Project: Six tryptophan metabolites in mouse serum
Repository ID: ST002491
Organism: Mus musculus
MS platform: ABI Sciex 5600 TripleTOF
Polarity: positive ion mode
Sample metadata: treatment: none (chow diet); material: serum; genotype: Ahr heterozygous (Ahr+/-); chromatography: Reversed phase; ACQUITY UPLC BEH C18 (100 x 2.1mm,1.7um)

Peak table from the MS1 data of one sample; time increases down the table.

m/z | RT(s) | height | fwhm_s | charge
333.1457 | 290 | 1.8e2 | 16 | -
341.1343 | 290 | 1.5e2 | 16 | -
318.1503 | 290 | 1.3e2 | 23 | -
116.0702 | 290 | 9.7e1 | 41 | -
149.0239 | 293 | 4.5e2 | 18 | -
285.1312 | 293 | 1.3e2 | 16 | -
149.0224 | 295 | 3.1e2 | 23 | -
253.1053 | 298 | 2.1e3 | 10 | -
289.1259 | 298 | 1.4e3 | 10 | -
257.9809 | 298 | 1.3e3 | 13 | 1
213.1104 | 298 | 7.6e2 | 18 | -
271.1158 | 298 | 4.5e2 | 16 | -
195.1010 | 298 | 3.4e2 | 23 | -
292.9916 | 298 | 3.3e2 | 16 | -
177.0909 | 298 | 3.1e2 | 16 | -
392.2900 | 298 | 2.3e2 | 23 | -
264.1414 | 298 | 2.1e2 | 34 | -
265.0978 | 298 | 1.9e2 | 10 | -
133.0504 | 298 | 1.7e2 | 13 | -
341.0953 | 298 | 1.5e2 | 18 | -
358.2012 | 298 | 1.4e2 | 36 | -
194.1182 | 298 | 1.2e2 | 18 | -
82.9963 | 298 | 1.1e2 | 119 | -
177.0544 | 298 | 1.1e2 | 16 | -
249.1836 | 298 | 9.2e1 | 34 | -
153.0900 | 301 | 7.4e2 | 13 | -
171.0995 | 301 | 7.3e2 | 36 | -
134.0597 | 301 | 5.9e2 | 13 | -
574.1291 | 301 | 5.4e2 | 8 | -
232.9776 | 301 | 4.3e2 | 18 | -
263.1396 | 301 | 4.0e2 | 23 | -
308.9635 | 301 | 4.0e2 | 16 | -
132.0438 | 301 | 3.9e2 | 18 | -
243.1203 | 301 | 2.8e2 | 18 | -
214.0165 | 301 | 1.8e2 | 26 | -
279.0935 | 301 | 1.8e2 | 36 | -
420.1473 | 301 | 1.0e2 | 10 | -
128.9505 | 301 | 8.3e1 | 36 | -
125.1069 | 303 | 1.9e3 | 16 | -
199.0968 | 306 | 7.5e2 | 8 | -
335.1692 | 306 | 3.9e2 | 16 | -
415.1354 | 306 | 1.4e2 | 16 | -
443.1823 | 306 | 1.3e2 | 26 | -
393.1517 | 306 | 1.2e2 | 13 | -
327.1423 | 308 | 2.2e2 | 26 | -
406.1659 | 308 | 1.4e2 | 21 | -
186.9565 | 308 | 1.2e2 | 117 | -
155.0700 | 308 | 9.1e1 | 26 | -
363.1629 | 311 | 2.3e3 | 16 | -
259.1145 | 311 | 6.6e2 | 13 | -
353.1348 | 311 | 1.4e2 | 28 | -
89.9394 | 311 | 1.2e2 | 158 | -
60.0442 | 311 | 1.0e2 | 93 | -
71.9289 | 311 | 9.9e1 | 85 | -
53.8444 | 311 | 6.2e1 | 54 | -
207.0633 | 313 | 6.9e2 | 16 | -
208.9438 | 313 | 2.7e2 | 16 | -
715.6491 | 313 | 1.9e2 | 18 | -
332.1001 | 313 | 1.7e2 | 26 | -
267.1226 | 313 | 1.6e2 | 18 | -
121.0643 | 313 | 9.7e1 | 18 | -
143.9583 | 313 | 9.3e1 | 73 | -
72.9368 | 313 | 7.4e1 | 67 | -
123.0799 | 316 | 1.9e3 | 10 | 1
151.0754 | 316 | 1.9e3 | 13 | -
232.1550 | 316 | 8.3e2 | 8 | -
241.1048 | 316 | 8.2e2 | 8 | -
258.0189 | 316 | 5.1e2 | 8 | -
183.1016 | 316 | 2.9e2 | 8 | -
165.0900 | 316 | 1.6e2 | 23 | -
119.0857 | 316 | 1.5e2 | 26 | -
361.2351 | 316 | 1.0e2 | 34 | -
671.3168 | 319 | 2.2e2 | 13 | -
612.3367 | 319 | 2.0e2 | 28 | -
307.5848 | 319 | 9.6e1 | 28 | -
297.1435 | 321 | 1.1e2 | 23 | -
457.2646 | 324 | 5.0e2 | 8 | -
139.0748 | 324 | 2.2e2 | 16 | -
167.0684 | 324 | 1.2e2 | 28 | -
355.1093 | 324 | 1.1e2 | 18 | -
297.1912 | 326 | 1.4e3 | 10 | -
140.0679 | 326 | 4.8e2 | 34 | -
366.1534 | 326 | 3.2e2 | 18 | -
55.9338 | 326 | 8.4e1 | 83 | -
241.1051 | 329 | 1.3e3 | 8 | -
183.1010 | 329 | 5.6e2 | 8 | -
303.1501 | 329 | 1.7e2 | 10 | -
515.2795 | 329 | 1.5e2 | 21 | -
124.9646 | 329 | 1.4e2 | 119 | -
116.0700 | 329 | 1.2e2 | 26 | -
155.1065 | 329 | 1.2e2 | 18 | -
249.1861 | 329 | 1.1e2 | 34 | -
638.3531 | 329 | 9.8e1 | 18 | -
84.9588 | 329 | 6.9e1 | 18 | -
333.1532 | 332 | 1.9e3 | 8 | -
308.0911 | 332 | 1.4e3 | 10 | -
379.1935 | 332 | 2.8e2 | 13 | -
492.2024 | 332 | 1.6e2 | 21 | -
309.2026 | 332 | 9.6e1 | 23 | -
371.1044 | 332 | 8.4e1 | 26 | -
283.1159 | 334 | 1.3e3 | 16 | -
409.1850 | 334 | 5.1e2 | 13 | -
188.1002 | 334 | 2.3e2 | 16 | -
265.1074 | 334 | 2.2e2 | 28 | -
53.8440 | 334 | 7.0e1 | 21 | -
215.1255 | 337 | 4.5e2 | 18 | -
243.1228 | 337 | 4.5e2 | 21 | -
453.2299 | 337 | 1.9e2 | 16 | -
378.1660 | 337 | 1.4e2 | 31 | -
258.0184 | 339 | 1.2e3 | 13 | -
148.0392 | 339 | 3.6e2 | 10 | -
351.1034 | 339 | 2.5e2 | 13 | -
193.0838 | 339 | 2.1e2 | 23 | -
166.0864 | 342 | 8.3e2 | 8 | -
114.0911 | 342 | 5.0e2 | 10 | -
361.1833 | 342 | 4.6e2 | 18 | -
132.1018 | 342 | 4.0e2 | 8 | -
120.0802 | 342 | 3.7e2 | 10 | -
723.4048 | 342 | 2.1e2 | 21 | -
626.3496 | 342 | 1.8e2 | 13 | -
253.1050 | 342 | 8.9e1 | 16 | -
267.1798 | 345 | 4.2e2 | 13 | -
312.2382 | 345 | 4.2e2 | 13 | -
223.0954 | 345 | 1.4e2 | 70 | -
83.9964 | 345 | 8.8e1 | 111 | -
303.1431 | 347 | 7.1e2 | 13 | -
128.9504 | 347 | 8.3e1 | 36 | -
79.0207 | 347 | 6.9e1 | 18 | -
316.0608 | 350 | 1.7e3 | 13 | -
307.1131 | 350 | 8.2e2 | 16 | -
153.0905 | 352 | 1.3e3 | 8 | -
209.1163 | 352 | 1.7e2 | 31 | -
190.9328 | 352 | 1.3e2 | 65 | -
423.1645 | 355 | 1.8e2 | 13 | -
377.1796 | 358 | 1.5e3 | 8 | -
227.0887 | 358 | 4.7e2 | 10 | -
505.2231 | 358 | 2.2e2 | 21 | -
423.2219 | 358 | 1.9e2 | 21 | -
251.1274 | 358 | 1.1e2 | 21 | -
225.1111 | 360 | 1.0e3 | 18 | -
499.2886 | 360 | 6.2e2 | 18 | 1
332.0928 | 360 | 3.1e2 | 18 | -
199.0947 | 360 | 2.3e2 | 21 | -
413.2676 | 360 | 2.0e2 | 65 | -
313.1413 | 360 | 1.9e2 | 44 | -
117.9342 | 360 | 1.6e2 | 241 | -
309.1303 | 360 | 1.5e2 | 31 | -
295.1140 | 360 | 1.2e2 | 34 | -
231.1229 | 365 | 1.9e3 | 13 | 1
195.0992 | 365 | 1.4e3 | 10 | -
294.1918 | 365 | 3.3e2 | 21 | -
137.0955 | 365 | 3.1e2 | 13 | -
203.0551 | 365 | 1.8e2 | 18 | -
771.2916 | 365 | 1.7e2 | 21 | -
119.0862 | 365 | 1.3e2 | 13 | -
249.1839 | 365 | 8.4e1 | 21 | -
331.1726 | 368 | 5.7e2 | 16 | -
121.0645 | 368 | 3.8e2 | 8 | -
157.0855 | 370 | 1.9e3 | 8 | -
181.0835 | 370 | 5.5e2 | 10 | -
139.0752 | 370 | 4.8e2 | 8 | -
707.4107 | 370 | 4.6e2 | 16 | -
239.0899 | 370 | 4.3e2 | 23 | -
259.1514 | 370 | 3.8e2 | 18 | -
95.0854 | 370 | 1.3e2 | 10 | -
311.2069 | 373 | 7.0e2 | 13 | -
356.2656 | 373 | 3.8e2 | 10 | -
328.2328 | 373 | 2.6e2 | 13 | -
495.1595 | 373 | 2.5e2 | 13 | -
255.1203 | 376 | 1.4e3 | 10 | -
402.2700 | 376 | 9.5e2 | 10 | -
179.1066 | 376 | 4.5e2 | 13 | -
289.1626 | 376 | 2.2e2 | 10 | -
161.0956 | 376 | 1.3e2 | 73 | -
399.1629 | 376 | 1.2e2 | 13 | -
393.2061 | 376 | 1.1e2 | 21 | -
79.0207 | 376 | 6.2e1 | 28 | -
211.1440 | 378 | 6.5e2 | 13 | -
215.1248 | 378 | 2.4e2 | 28 | -
211.0955 | 378 | 1.1e2 | 21 | -
421.2046 | 381 | 1.2e3 | 16 | -
347.1671 | 381 | 6.3e2 | 16 | -
232.9854 | 381 | 4.7e2 | 18 | -
112.9553 | 381 | 4.7e2 | 306 | -
279.0927 | 381 | 1.4e2 | 49 | -
519.1379 | 381 | 1.1e2 | 28 | -
341.0921 | 381 | 8.2e1 | 16 | -
131.9294 | 381 | 6.4e1 | 23 | -
610.3574 | 383 | 4.4e2 | 18 | 1
186.1130 | 383 | 2.3e2 | 18 | -
141.0901 | 383 | 1.7e2 | 23 | -
842.3696 | 386 | 1.7e3 | 8 | 2
313.0597 | 386 | 8.7e2 | 13 | -
223.0948 | 386 | 7.0e2 | 10 | -
219.1231 | 386 | 6.3e2 | 10 | -
451.1007 | 386 | 5.6e2 | 18 | -
125.0597 | 386 | 5.2e2 | 16 | -
561.9147 | 386 | 3.0e2 | 16 | -
143.0704 | 386 | 2.4e2 | 16 | -
207.1003 | 386 | 1.5e2 | 21 | -
